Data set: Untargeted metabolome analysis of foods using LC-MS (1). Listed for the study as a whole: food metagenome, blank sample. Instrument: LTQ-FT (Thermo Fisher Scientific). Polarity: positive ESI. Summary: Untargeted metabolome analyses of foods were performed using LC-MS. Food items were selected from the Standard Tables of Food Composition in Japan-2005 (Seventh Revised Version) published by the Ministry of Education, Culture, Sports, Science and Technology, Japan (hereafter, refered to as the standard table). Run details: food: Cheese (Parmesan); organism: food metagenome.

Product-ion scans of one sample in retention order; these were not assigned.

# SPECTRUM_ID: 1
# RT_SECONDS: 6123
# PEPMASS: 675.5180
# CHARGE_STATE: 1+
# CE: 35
m/z | abundance
--- | ---
293.256 | 28.2
321.303 | 14.4
383.380 | 2.9
419.351 | 33.8
447.486 | 12.1
558.382 | 4.1
559.497 | 5.0
565.603 | 2.6
587.620 | 100.0
657.551 | 3.3

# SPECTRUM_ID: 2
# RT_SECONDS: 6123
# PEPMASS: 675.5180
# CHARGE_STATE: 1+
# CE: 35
m/z | abundance
--- | ---
293.308 | 16.5
294.164 | 16.8
295.281 | 13.5
311.340 | 7.4
321.368 | 13.3
322.378 | 9.7
323.383 | 11.5
355.309 | 4.2
383.258 | 4.8
405.375 | 5.4
419.411 | 12.8
420.409 | 14.5
421.397 | 33.9
447.502 | 8.6
448.463 | 9.3
449.377 | 26.9
560.660 | 3.8
561.457 | 11.7
567.602 | 3.4
587.692 | 10.6
588.643 | 77.0
589.641 | 100.0

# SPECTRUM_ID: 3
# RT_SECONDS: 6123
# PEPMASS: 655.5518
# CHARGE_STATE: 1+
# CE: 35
m/z | abundance
--- | ---
192.921 | 5.9
299.332 | 8.6
341.349 | 7.2
352.374 | 8.8
369.199 | 8.9
399.467 | 9.5
419.689 | 6.2
421.348 | 10.8
439.349 | 22.5
452.444 | 6.8
453.506 | 9.2
467.449 | 14.8
507.464 | 21.4
521.620 | 100.0
535.400 | 13.5
582.492 | 9.7
602.642 | 12.1
620.424 | 13.4
621.180 | 16.6
637.641 | 8.4
638.699 | 34.2
639.487 | 45.2

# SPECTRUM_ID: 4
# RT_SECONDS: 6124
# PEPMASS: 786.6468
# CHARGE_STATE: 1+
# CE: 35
m/z | abundance
--- | ---
355.351 | 24.8
381.309 | 26.5
383.344 | 34.7
384.452 | 12.5
397.354 | 24.0
398.485 | 36.8
399.354 | 4.7
409.442 | 11.6
411.409 | 16.4
426.830 | 5.9
537.877 | 4.1
549.486 | 50.6
565.467 | 28.7
566.543 | 100.0
567.607 | 34.7
595.723 | 5.1
600.294 | 3.9
636.991 | 8.9
637.664 | 38.5
653.692 | 10.8
654.457 | 13.6
768.279 | 11.9

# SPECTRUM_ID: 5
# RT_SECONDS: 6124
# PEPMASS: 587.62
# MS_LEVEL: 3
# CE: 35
m/z | abundance
--- | ---
275.234 | 34.4
293.235 | 100.0
321.283 | 66.0
333.107 | 60.2
335.309 | 6.9
361.452 | 52.6
377.365 | 13.5
505.012 | 13.2
513.519 | 3.0
531.367 | 46.2

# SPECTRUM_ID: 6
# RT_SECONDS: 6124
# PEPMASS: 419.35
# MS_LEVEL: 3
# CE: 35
m/z | abundance
--- | ---
265.333 | 100.0
293.029 | 40.4
333.380 | 58.1

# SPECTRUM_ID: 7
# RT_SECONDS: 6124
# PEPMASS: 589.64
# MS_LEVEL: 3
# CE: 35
m/z | abundance
--- | ---
231.237 | 64.5
276.287 | 18.0
277.430 | 24.0
295.112 | 40.8
323.492 | 100.0
333.388 | 23.1
335.504 | 67.3
533.424 | 88.6
545.685 | 33.1

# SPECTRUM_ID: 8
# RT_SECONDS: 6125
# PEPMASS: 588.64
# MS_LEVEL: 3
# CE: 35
m/z | abundance
--- | ---
240.798 | 46.9
293.098 | 25.1
295.152 | 60.6
303.330 | 59.0
305.289 | 14.7
322.133 | 100.0
333.611 | 64.8
334.286 | 18.1
335.969 | 11.5
361.407 | 61.2
362.473 | 88.1
363.325 | 26.1
389.356 | 25.3
532.464 | 74.7

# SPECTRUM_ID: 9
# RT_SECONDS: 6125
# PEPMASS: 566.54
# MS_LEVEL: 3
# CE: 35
m/z | abundance
--- | ---
175.336 | 72.7
176.327 | 87.8
253.058 | 100.0
271.063 | 71.3
271.909 | 25.6
281.378 | 36.7

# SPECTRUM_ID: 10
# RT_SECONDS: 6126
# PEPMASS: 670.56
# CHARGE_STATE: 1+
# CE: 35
m/z | abundance
--- | ---
355.348 | 10.9
383.446 | 25.7
397.315 | 51.6
425.412 | 9.6
465.456 | 2.2
537.503 | 3.9
565.618 | 100.0
652.424 | 10.5
653.135 | 33.4

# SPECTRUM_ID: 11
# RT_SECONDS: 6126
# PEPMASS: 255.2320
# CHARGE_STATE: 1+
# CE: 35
m/z | abundance
--- | ---
143.031 | 2.9
157.072 | 5.2
171.091 | 8.1
185.029 | 7.0
199.082 | 5.6
219.133 | 22.8
237.207 | 100.0

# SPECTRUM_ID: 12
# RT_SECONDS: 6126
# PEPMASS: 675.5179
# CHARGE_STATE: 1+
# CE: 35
m/z | abundance
--- | ---
293.274 | 14.6
294.206 | 14.9
295.248 | 11.0
321.290 | 7.0
322.372 | 5.2
323.319 | 13.0
355.328 | 2.7
383.226 | 3.6
405.366 | 2.8
419.377 | 10.8
420.412 | 20.5
421.455 | 33.3
447.450 | 3.2
448.536 | 10.8
449.531 | 17.2
560.668 | 4.6
561.624 | 11.9
567.620 | 2.7
587.533 | 8.4
588.561 | 67.3
589.623 | 100.0
659.490 | 2.9

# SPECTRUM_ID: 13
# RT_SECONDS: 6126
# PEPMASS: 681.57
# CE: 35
m/z | abundance
--- | ---
269.249 | 25.8
383.388 | 44.2
384.348 | 27.7
407.414 | 25.7
421.803 | 18.0
435.216 | 18.0
438.179 | 13.4
463.178 | 20.7
509.460 | 29.3
510.505 | 100.0
547.706 | 17.2
551.175 | 17.1
565.682 | 45.8
590.469 | 25.5
592.687 | 59.8
593.624 | 21.4
617.607 | 24.5
623.757 | 22.1
624.933 | 13.9
635.284 | 18.9
649.455 | 24.4
663.783 | 44.3

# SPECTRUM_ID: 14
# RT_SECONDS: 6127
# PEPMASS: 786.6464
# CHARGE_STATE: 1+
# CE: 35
m/z | abundance
--- | ---
230.034 | 30.6
327.341 | 20.4
343.083 | 26.6
379.192 | 39.6
384.257 | 16.5
397.892 | 43.7
511.812 | 26.1
529.248 | 18.2
530.564 | 45.4
537.375 | 20.4
557.652 | 28.2
560.528 | 22.9
565.554 | 100.0
566.805 | 69.9
612.534 | 33.4
631.528 | 25.4
642.368 | 60.5
653.752 | 20.4
654.513 | 23.8
670.801 | 19.7
698.930 | 50.0
769.958 | 32.6

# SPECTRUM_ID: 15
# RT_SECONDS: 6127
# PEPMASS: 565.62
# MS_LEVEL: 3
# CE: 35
m/z | abundance
--- | ---
163.120 | 2.9
165.026 | 2.6
181.301 | 2.0
189.069 | 2.6
193.236 | 2.0
207.050 | 2.6
217.241 | 31.3
220.983 | 5.8
235.395 | 12.9
245.347 | 13.9
253.152 | 100.0
263.246 | 13.6
280.627 | 3.1
281.238 | 34.0
299.072 | 7.6
453.760 | 2.5
505.274 | 2.7

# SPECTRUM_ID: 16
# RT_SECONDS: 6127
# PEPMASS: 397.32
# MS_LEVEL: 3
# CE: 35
m/z | abundance
--- | ---
121.162 | 2.9
133.081 | 5.7
134.984 | 2.7
147.074 | 2.7
152.929 | 2.0
161.076 | 3.8
165.090 | 6.7
175.207 | 10.4
177.060 | 5.3
179.014 | 2.3
183.317 | 5.1
189.290 | 2.6
207.103 | 6.1
217.165 | 44.9
225.216 | 3.2
235.179 | 37.5
253.070 | 100.0
271.166 | 12.9
281.159 | 3.0

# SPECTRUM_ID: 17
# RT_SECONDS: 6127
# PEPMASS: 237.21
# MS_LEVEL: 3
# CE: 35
m/z | abundance
--- | ---
109.066 | 5.3
120.984 | 2.6
123.022 | 3.0
135.020 | 5.1
137.008 | 4.6
149.121 | 6.3
151.011 | 3.3
163.128 | 5.8
177.165 | 4.4
219.232 | 100.0

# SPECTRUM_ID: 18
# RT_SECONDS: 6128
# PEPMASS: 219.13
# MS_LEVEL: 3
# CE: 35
m/z | abundance
--- | ---
93.032 | 8.1
94.893 | 7.2
106.793 | 7.4
108.961 | 16.9
121.039 | 19.2
122.941 | 22.6
135.122 | 62.7
137.091 | 16.0
149.120 | 100.0
163.155 | 86.7
177.215 | 29.7
191.199 | 9.5

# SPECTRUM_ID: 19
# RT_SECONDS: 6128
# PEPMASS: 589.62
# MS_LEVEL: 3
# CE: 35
m/z | abundance
--- | ---
277.432 | 100.0
283.518 | 50.2
362.961 | 93.4
533.563 | 36.0

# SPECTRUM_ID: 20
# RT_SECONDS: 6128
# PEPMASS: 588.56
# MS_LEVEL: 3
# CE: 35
m/z | abundance
--- | ---
262.639 | 12.0
276.180 | 13.7
291.374 | 15.0
292.485 | 7.9
293.329 | 56.7
333.256 | 10.4
334.407 | 63.4
360.611 | 4.6
361.245 | 16.2
362.579 | 27.6
532.492 | 100.0
533.468 | 35.3

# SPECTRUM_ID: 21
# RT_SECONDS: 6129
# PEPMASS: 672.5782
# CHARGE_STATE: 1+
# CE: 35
m/z | abundance
--- | ---
355.302 | 6.5
356.422 | 9.8
383.447 | 14.3
384.465 | 21.7
397.307 | 27.2
398.293 | 38.1
399.439 | 11.4
425.659 | 7.5
446.900 | 2.5
538.557 | 7.9
549.593 | 3.0
565.768 | 20.0
566.586 | 100.0
567.624 | 24.3
594.459 | 2.7
623.482 | 2.6
637.337 | 7.1
641.397 | 2.6
652.220 | 3.0
653.451 | 10.4
654.252 | 46.4
655.226 | 40.5

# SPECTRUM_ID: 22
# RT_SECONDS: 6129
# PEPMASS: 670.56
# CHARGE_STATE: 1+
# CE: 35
m/z | abundance
--- | ---
355.305 | 10.9
383.391 | 25.1
397.425 | 51.8
425.392 | 9.4
465.530 | 2.5
493.401 | 3.4
537.675 | 7.7
565.559 | 100.0
652.208 | 3.0
653.071 | 47.7

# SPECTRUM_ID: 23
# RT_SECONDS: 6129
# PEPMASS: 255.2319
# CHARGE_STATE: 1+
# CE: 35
m/z | abundance
--- | ---
143.001 | 2.9
157.017 | 5.0
171.012 | 6.6
185.071 | 8.6
199.057 | 5.1
219.166 | 22.5
237.115 | 100.0

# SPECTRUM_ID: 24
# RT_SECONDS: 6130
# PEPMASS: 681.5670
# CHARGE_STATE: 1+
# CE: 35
m/z | abundance
--- | ---
285.051 | 18.7
383.260 | 62.5
405.317 | 27.5
407.490 | 17.3
425.408 | 20.7
453.522 | 49.8
464.682 | 31.1
480.245 | 28.2
492.086 | 32.5
509.376 | 24.6
539.272 | 32.5
547.461 | 34.4
564.471 | 27.1
565.499 | 100.0
575.170 | 49.9
576.332 | 55.2
592.092 | 55.3
592.747 | 26.8
593.520 | 31.7
625.308 | 23.4
663.729 | 55.0
664.337 | 45.7

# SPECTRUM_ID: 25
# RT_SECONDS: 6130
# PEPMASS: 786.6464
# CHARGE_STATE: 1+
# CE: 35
m/z | abundance
--- | ---
355.288 | 35.0
383.402 | 69.0
384.461 | 21.5
397.354 | 22.6
398.349 | 26.0
409.299 | 13.2
426.425 | 9.6
427.446 | 7.5
440.475 | 8.3
549.574 | 83.3
565.603 | 32.2
566.619 | 65.4
567.562 | 41.9
591.681 | 7.2
637.433 | 100.0
655.008 | 8.6
670.721 | 10.8
684.634 | 6.7
686.606 | 14.2
742.658 | 13.8
767.865 | 23.7
768.848 | 6.9

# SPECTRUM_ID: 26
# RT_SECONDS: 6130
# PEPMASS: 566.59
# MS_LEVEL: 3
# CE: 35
m/z | abundance
--- | ---
176.359 | 20.3
180.986 | 13.4
196.753 | 25.7
218.398 | 34.2
235.150 | 92.3
236.325 | 45.8
239.310 | 16.8
253.086 | 100.0
254.387 | 44.0
281.387 | 19.7
282.328 | 15.7
300.218 | 44.0
389.748 | 30.3

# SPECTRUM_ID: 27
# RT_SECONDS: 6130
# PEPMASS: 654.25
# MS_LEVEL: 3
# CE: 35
m/z | abundance
--- | ---
266.314 | 74.6
558.537 | 100.0
626.603 | 34.6
636.197 | 99.9

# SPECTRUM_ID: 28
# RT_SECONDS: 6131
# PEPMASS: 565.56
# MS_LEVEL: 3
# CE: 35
m/z | abundance
--- | ---
163.401 | 11.6
164.841 | 5.7
169.074 | 7.4
171.001 | 4.6
175.069 | 5.5
178.971 | 4.9
191.018 | 5.1
211.199 | 11.1
217.124 | 37.2
219.355 | 3.0
225.345 | 14.3
235.194 | 32.8
238.911 | 9.3
245.261 | 20.7
253.192 | 100.0
263.234 | 43.6
271.192 | 17.4
281.251 | 25.7
299.335 | 11.3
357.199 | 3.0
467.291 | 3.0
491.236 | 4.3

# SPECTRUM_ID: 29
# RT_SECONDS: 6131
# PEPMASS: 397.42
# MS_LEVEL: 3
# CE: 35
m/z | abundance
--- | ---
121.073 | 4.2
132.958 | 3.5
135.090 | 5.6
137.094 | 6.2
147.243 | 4.3
149.112 | 3.7
151.094 | 6.6
157.135 | 3.0
161.041 | 2.3
165.124 | 4.8
171.082 | 4.8
175.260 | 7.7
188.974 | 2.1
216.579 | 2.3
217.290 | 23.9
225.081 | 5.3
235.212 | 23.7
253.204 | 100.0
271.134 | 15.1

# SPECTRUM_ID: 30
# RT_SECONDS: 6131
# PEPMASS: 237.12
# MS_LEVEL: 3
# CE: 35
m/z | abundance
--- | ---
108.927 | 2.1
120.981 | 2.6
122.999 | 4.7
135.145 | 2.5
137.016 | 3.5
149.166 | 9.0
151.086 | 2.5
163.097 | 9.9
177.182 | 2.6
219.270 | 100.0

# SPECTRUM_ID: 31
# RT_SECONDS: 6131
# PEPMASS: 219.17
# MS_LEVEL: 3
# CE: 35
m/z | abundance
--- | ---
78.883 | 2.8
81.031 | 8.7
92.981 | 3.2
94.991 | 15.1
96.874 | 2.5
106.915 | 3.3
109.093 | 25.6
111.039 | 5.2
121.137 | 22.1
123.043 | 15.0
124.925 | 8.8
135.038 | 48.4
137.011 | 13.1
146.794 | 3.0
149.032 | 100.0
150.888 | 4.4
163.073 | 91.5
177.181 | 48.4
185.790 | 5.5
191.153 | 6.5

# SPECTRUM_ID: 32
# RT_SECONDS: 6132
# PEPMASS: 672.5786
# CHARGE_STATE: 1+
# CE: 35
m/z | abundance
--- | ---
356.410 | 4.1
383.381 | 8.1
384.370 | 28.3
385.353 | 5.2
397.444 | 29.3
398.382 | 39.7
399.375 | 5.7
426.509 | 6.2
427.786 | 2.4
466.380 | 2.9
505.475 | 3.0
523.253 | 2.8
538.515 | 4.2
539.566 | 2.2
551.363 | 3.1
566.447 | 100.0
567.600 | 49.7
612.913 | 2.3
637.296 | 4.8
653.803 | 33.3
654.654 | 38.5
655.392 | 14.3

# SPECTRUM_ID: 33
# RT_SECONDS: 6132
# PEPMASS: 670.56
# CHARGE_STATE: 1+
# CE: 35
m/z | abundance
--- | ---
253.202 | 2.1
355.416 | 12.1
383.425 | 25.8
397.339 | 52.8
425.496 | 9.5
537.501 | 5.2
565.585 | 100.0
652.977 | 33.7

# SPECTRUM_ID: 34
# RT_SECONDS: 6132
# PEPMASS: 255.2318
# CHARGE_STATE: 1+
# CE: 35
m/z | abundance
--- | ---
156.962 | 4.2
171.028 | 6.7
185.069 | 6.8
199.127 | 5.1
219.194 | 23.0
237.163 | 100.0

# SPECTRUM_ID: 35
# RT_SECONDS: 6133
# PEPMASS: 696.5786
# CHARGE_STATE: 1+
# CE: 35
m/z | abundance
--- | ---
381.441 | 7.2
383.344 | 24.8
384.381 | 6.6
397.363 | 91.8
398.290 | 24.0
409.353 | 40.7
410.404 | 14.6
425.486 | 8.8
426.271 | 2.5
437.519 | 2.7
451.479 | 21.5
452.455 | 3.9
507.487 | 3.9
563.439 | 36.0
564.554 | 17.0
580.625 | 3.9
591.550 | 100.0
592.533 | 50.8
665.457 | 6.2
677.915 | 3.3
679.139 | 54.2
680.163 | 42.7

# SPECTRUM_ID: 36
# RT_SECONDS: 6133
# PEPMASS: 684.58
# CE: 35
m/z | abundance
--- | ---
253.000 | 2.1
355.394 | 15.2
383.360 | 32.8
397.358 | 46.0
425.376 | 18.1
494.964 | 3.2
495.669 | 2.9
510.445 | 2.1
537.442 | 9.5
565.548 | 100.0
653.575 | 2.1
666.658 | 6.3
667.537 | 2.3

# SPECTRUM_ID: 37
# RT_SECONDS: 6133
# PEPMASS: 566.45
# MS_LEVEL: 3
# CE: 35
m/z | abundance
--- | ---
163.300 | 47.7
179.229 | 68.8
225.223 | 55.5
235.295 | 88.7
245.766 | 60.3
254.603 | 34.7
264.319 | 100.0
282.176 | 51.2

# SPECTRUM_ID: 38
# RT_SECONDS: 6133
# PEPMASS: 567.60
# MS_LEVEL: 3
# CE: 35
m/z | abundance
--- | ---
207.149 | 77.1
218.369 | 36.7
236.435 | 15.9
246.027 | 50.9
253.308 | 39.8
254.124 | 100.0
263.327 | 51.0

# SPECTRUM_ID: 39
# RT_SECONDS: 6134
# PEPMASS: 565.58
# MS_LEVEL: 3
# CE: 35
m/z | abundance
--- | ---
161.131 | 9.0
175.307 | 4.4
179.112 | 7.2
189.413 | 5.6
193.179 | 15.0
197.003 | 3.2
207.193 | 4.2
211.280 | 3.4
213.876 | 11.1
217.181 | 55.6
235.296 | 38.7
239.087 | 5.2
245.249 | 20.8
253.172 | 100.0
271.085 | 24.9
281.125 | 31.4
313.404 | 11.0
421.496 | 4.5
427.441 | 4.2
502.931 | 10.2

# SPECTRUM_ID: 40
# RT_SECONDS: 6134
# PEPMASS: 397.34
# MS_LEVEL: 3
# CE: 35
m/z | abundance
--- | ---
122.910 | 9.4
133.024 | 4.4
137.193 | 3.2
139.125 | 8.3
140.945 | 4.9
147.148 | 7.5
149.071 | 2.5
150.994 | 5.7
152.932 | 11.7
161.193 | 5.3
162.793 | 5.4
175.354 | 4.1
179.288 | 11.0
207.183 | 6.2
211.286 | 3.5
217.250 | 45.3
225.389 | 7.1
235.141 | 47.5
243.469 | 5.3
253.196 | 100.0
271.176 | 25.0
309.354 | 3.4

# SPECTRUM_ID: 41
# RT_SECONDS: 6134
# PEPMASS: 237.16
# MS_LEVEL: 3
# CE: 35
m/z | abundance
--- | ---
96.937 | 2.1
121.058 | 2.2
122.928 | 4.3
135.100 | 5.0
136.983 | 5.1
149.054 | 5.9
151.079 | 2.0
163.143 | 5.1
167.044 | 2.4
177.169 | 3.3
219.175 | 100.0

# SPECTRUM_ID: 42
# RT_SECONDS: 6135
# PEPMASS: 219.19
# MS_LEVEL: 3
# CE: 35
m/z | abundance
--- | ---
81.162 | 3.2
82.773 | 4.4
94.977 | 23.4
107.057 | 11.7
108.992 | 18.1
111.192 | 5.9
121.039 | 26.0
123.081 | 49.9
135.074 | 51.7
137.093 | 19.6
149.190 | 100.0
163.181 | 99.3
177.221 | 35.4
191.251 | 4.7

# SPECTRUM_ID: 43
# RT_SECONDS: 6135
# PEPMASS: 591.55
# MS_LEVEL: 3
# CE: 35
m/z | abundance
--- | ---
150.574 | 6.3
175.200 | 5.6
176.907 | 4.5
217.384 | 22.4
235.324 | 25.3
245.257 | 6.9
253.131 | 100.0
263.486 | 10.0
270.733 | 8.1
326.913 | 2.8

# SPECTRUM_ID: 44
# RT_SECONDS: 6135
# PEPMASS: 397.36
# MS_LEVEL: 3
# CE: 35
m/z | abundance
--- | ---
112.918 | 2.6
120.905 | 4.6
132.980 | 18.4
135.148 | 2.4
143.132 | 8.3
151.036 | 5.8
167.166 | 3.2
174.960 | 8.3
179.152 | 4.7
193.155 | 4.0
205.401 | 7.0
207.544 | 16.1
217.215 | 61.1
225.464 | 3.1
235.115 | 26.8
248.939 | 2.6
253.084 | 100.0
263.337 | 6.7
271.088 | 3.6
285.091 | 4.3

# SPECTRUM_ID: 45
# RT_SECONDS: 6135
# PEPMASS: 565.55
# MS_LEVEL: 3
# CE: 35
m/z | abundance
--- | ---
167.289 | 32.8
175.163 | 12.2
182.892 | 7.3
189.148 | 4.1
203.114 | 20.6
207.071 | 35.2
210.966 | 15.0
217.106 | 53.8
235.510 | 61.7
245.354 | 10.7
253.077 | 100.0
263.440 | 64.0
271.131 | 28.2
280.766 | 44.1
281.383 | 26.6
496.778 | 6.3

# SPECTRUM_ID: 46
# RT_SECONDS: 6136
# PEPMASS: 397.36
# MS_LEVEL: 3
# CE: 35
m/z | abundance
--- | ---
122.983 | 7.2
133.135 | 8.0
135.136 | 36.3
136.899 | 17.1
149.118 | 12.1
165.421 | 7.7
168.839 | 23.5
175.256 | 8.0
177.181 | 7.2
179.119 | 4.9
215.346 | 4.2
217.360 | 9.9
235.385 | 22.0
253.204 | 100.0
271.094 | 9.5
281.399 | 10.0
299.066 | 4.6
379.421 | 10.5

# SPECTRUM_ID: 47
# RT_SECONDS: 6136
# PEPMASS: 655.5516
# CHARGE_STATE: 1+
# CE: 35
m/z | abundance
--- | ---
240.998 | 4.9
352.157 | 5.0
355.365 | 5.6
369.286 | 7.4
370.318 | 6.1
419.258 | 9.3
436.487 | 5.0
438.696 | 7.8
439.397 | 7.1
453.528 | 10.8
510.506 | 10.3
511.723 | 8.6
535.628 | 5.4
536.598 | 8.9
539.081 | 5.8
549.246 | 5.9
567.711 | 5.8
596.811 | 7.3
612.021 | 7.4
636.455 | 7.9
637.493 | 100.0
638.617 | 7.9

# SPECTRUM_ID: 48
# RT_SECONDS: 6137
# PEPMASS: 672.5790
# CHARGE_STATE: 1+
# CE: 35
m/z | abundance
--- | ---
287.222 | 4.4
356.669 | 11.1
383.385 | 17.4
384.454 | 23.7
385.446 | 13.0
397.360 | 20.9
398.419 | 44.3
399.433 | 28.1
409.292 | 5.3
472.557 | 4.8
493.942 | 6.3
494.734 | 5.5
511.107 | 4.5
539.489 | 12.2
557.223 | 11.5
565.831 | 19.1
566.552 | 86.8
567.580 | 100.0
585.885 | 4.7
641.339 | 5.8
654.332 | 43.3
655.133 | 90.3

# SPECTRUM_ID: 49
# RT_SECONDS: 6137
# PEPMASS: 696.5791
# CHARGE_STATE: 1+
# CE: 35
m/z | abundance
--- | ---
383.328 | 17.4
397.396 | 65.6
409.370 | 40.6
437.448 | 4.3
451.404 | 16.0
479.540 | 2.3
563.530 | 35.4
574.585 | 3.3
591.509 | 100.0
664.471 | 3.4
665.544 | 6.1
678.569 | 13.3
679.353 | 32.1

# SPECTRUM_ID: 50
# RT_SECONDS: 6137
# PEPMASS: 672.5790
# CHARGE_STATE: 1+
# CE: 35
m/z | abundance
--- | ---
245.005 | 7.3
273.296 | 18.2
355.357 | 12.0
383.295 | 68.7
384.192 | 9.3
397.340 | 17.7
398.392 | 7.8
411.433 | 15.3
417.406 | 26.0
445.280 | 34.3
461.097 | 5.8
529.563 | 8.9
543.455 | 6.6
557.386 | 100.0
566.940 | 14.1
567.603 | 28.2
568.520 | 15.2
585.352 | 26.0
637.448 | 6.6
654.678 | 7.1
655.728 | 30.0
656.485 | 9.7

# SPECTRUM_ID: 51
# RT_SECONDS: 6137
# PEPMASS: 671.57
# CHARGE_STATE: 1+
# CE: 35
m/z | abundance
--- | ---
355.360 | 10.1
356.384 | 7.5
383.328 | 22.8
384.397 | 16.6
397.365 | 50.2
398.371 | 45.9
411.415 | 2.9
424.936 | 2.8
426.475 | 8.2
494.482 | 2.9
537.541 | 7.6
538.565 | 2.2
565.564 | 42.2
566.637 | 100.0
652.389 | 3.5
653.130 | 13.5
654.030 | 57.6

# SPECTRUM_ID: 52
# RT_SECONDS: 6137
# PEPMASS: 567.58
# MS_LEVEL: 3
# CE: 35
m/z | abundance
--- | ---
158.351 | 100.0
176.321 | 28.6
217.143 | 26.8
235.328 | 96.3
236.219 | 89.5
253.122 | 12.0
254.472 | 21.7
255.140 | 37.4
264.142 | 23.7
272.252 | 59.1
283.402 | 37.6

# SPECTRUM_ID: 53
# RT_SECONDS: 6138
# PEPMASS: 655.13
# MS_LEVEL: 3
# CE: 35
m/z | abundance
--- | ---
225.166 | 27.5
329.355 | 43.6
333.396 | 45.6
414.305 | 27.2
538.474 | 12.7
542.495 | 56.0
549.771 | 100.0
551.621 | 15.4
636.662 | 28.6

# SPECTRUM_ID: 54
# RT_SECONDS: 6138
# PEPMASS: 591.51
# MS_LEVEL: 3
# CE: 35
m/z | abundance
--- | ---
179.198 | 6.6
189.229 | 2.7
191.539 | 8.3
193.120 | 8.8
203.233 | 5.9
217.136 | 59.8
219.569 | 4.1
225.084 | 22.4
235.341 | 41.7
245.227 | 9.5
247.318 | 6.2
253.276 | 100.0
261.674 | 4.6
263.306 | 17.4
265.299 | 21.6
271.202 | 12.9
281.377 | 13.5
299.079 | 3.6
326.723 | 2.7
355.290 | 15.3
489.899 | 19.9
517.759 | 10.3

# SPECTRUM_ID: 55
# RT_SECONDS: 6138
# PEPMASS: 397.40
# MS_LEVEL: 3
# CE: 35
m/z | abundance
--- | ---
121.109 | 2.5
133.007 | 5.9
136.899 | 3.2
141.250 | 2.1
146.843 | 4.4
153.097 | 4.0
157.108 | 2.9
163.349 | 4.8
164.840 | 2.8
177.453 | 3.9
207.354 | 5.3
217.221 | 20.0
225.214 | 11.2
235.172 | 32.9
253.212 | 100.0
270.996 | 4.0

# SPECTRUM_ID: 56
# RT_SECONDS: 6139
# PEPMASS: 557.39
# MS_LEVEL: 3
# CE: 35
m/z | abundance
--- | ---
237.338 | 19.9
244.948 | 18.5
245.560 | 6.5
262.958 | 5.5
273.159 | 100.0
276.612 | 29.7
314.602 | 4.9
404.033 | 10.0

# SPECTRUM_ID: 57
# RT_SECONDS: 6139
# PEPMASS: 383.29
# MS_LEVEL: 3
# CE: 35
m/z | abundance
--- | ---
137.052 | 100.0
151.253 | 90.8
193.317 | 77.5

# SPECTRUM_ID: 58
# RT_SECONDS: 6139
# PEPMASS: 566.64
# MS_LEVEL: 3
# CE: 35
m/z | abundance
--- | ---
165.178 | 12.7
178.950 | 26.6
207.295 | 9.0
217.230 | 8.0
235.092 | 18.2
236.284 | 58.4
245.249 | 19.5
253.100 | 100.0
253.960 | 16.1
263.246 | 10.0
272.134 | 89.5
281.294 | 76.9

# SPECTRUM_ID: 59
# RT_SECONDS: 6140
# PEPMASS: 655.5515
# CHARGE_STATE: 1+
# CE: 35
m/z | abundance
--- | ---
214.259 | 5.6
324.177 | 6.8
341.141 | 10.7
352.198 | 4.5
356.381 | 6.6
381.408 | 12.6
383.461 | 32.0
384.702 | 4.9
398.135 | 6.6
399.346 | 10.3
496.579 | 5.9
510.674 | 33.6
511.903 | 5.8
541.553 | 4.8
548.554 | 7.5
549.674 | 17.9
560.379 | 4.9
586.786 | 13.2
636.905 | 35.2
637.654 | 100.0
639.496 | 8.5
640.755 | 5.7

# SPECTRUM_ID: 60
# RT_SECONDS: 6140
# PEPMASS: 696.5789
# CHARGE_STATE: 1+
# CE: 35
m/z | abundance
--- | ---
381.306 | 6.6
383.395 | 19.3
397.389 | 82.8
409.471 | 30.2
425.310 | 7.3
451.449 | 15.9
467.663 | 2.5
491.424 | 2.2
509.101 | 2.8
535.591 | 2.6
563.531 | 37.1
579.522 | 2.5
591.575 | 100.0
664.292 | 3.7
665.588 | 5.8
677.880 | 3.5
678.701 | 11.6
679.390 | 31.8

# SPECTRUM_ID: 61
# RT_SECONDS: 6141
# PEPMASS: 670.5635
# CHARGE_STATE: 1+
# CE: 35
m/z | abundance
--- | ---
355.267 | 14.3
356.441 | 2.8
383.367 | 37.6
384.323 | 13.3
397.311 | 71.6
398.442 | 22.1
425.487 | 16.0
426.310 | 2.4
466.478 | 2.4
493.555 | 4.8
494.322 | 2.7
537.570 | 8.2
538.627 | 2.4
565.542 | 100.0
566.481 | 61.6
652.710 | 41.8
653.377 | 47.3
654.232 | 22.5

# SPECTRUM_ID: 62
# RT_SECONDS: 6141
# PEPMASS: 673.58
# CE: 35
m/z | abundance
--- | ---
273.219 | 18.7
355.398 | 5.1
358.937 | 4.4
373.021 | 6.9
376.281 | 4.6
383.373 | 58.7
385.468 | 17.0
389.470 | 6.7
398.405 | 12.3
399.468 | 13.6
400.467 | 10.0
411.423 | 20.9
417.280 | 21.3
431.294 | 12.0
445.308 | 17.8
521.579 | 4.7
557.506 | 100.0
567.623 | 20.7
568.755 | 12.5
585.524 | 23.5
655.296 | 27.5
656.291 | 17.0

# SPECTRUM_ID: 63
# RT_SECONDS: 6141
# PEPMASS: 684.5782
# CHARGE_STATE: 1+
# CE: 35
m/z | abundance
--- | ---
355.275 | 6.6
383.403 | 35.4
397.393 | 32.5
411.362 | 2.2
425.402 | 10.5
537.634 | 6.4
565.598 | 100.0
666.907 | 4.4
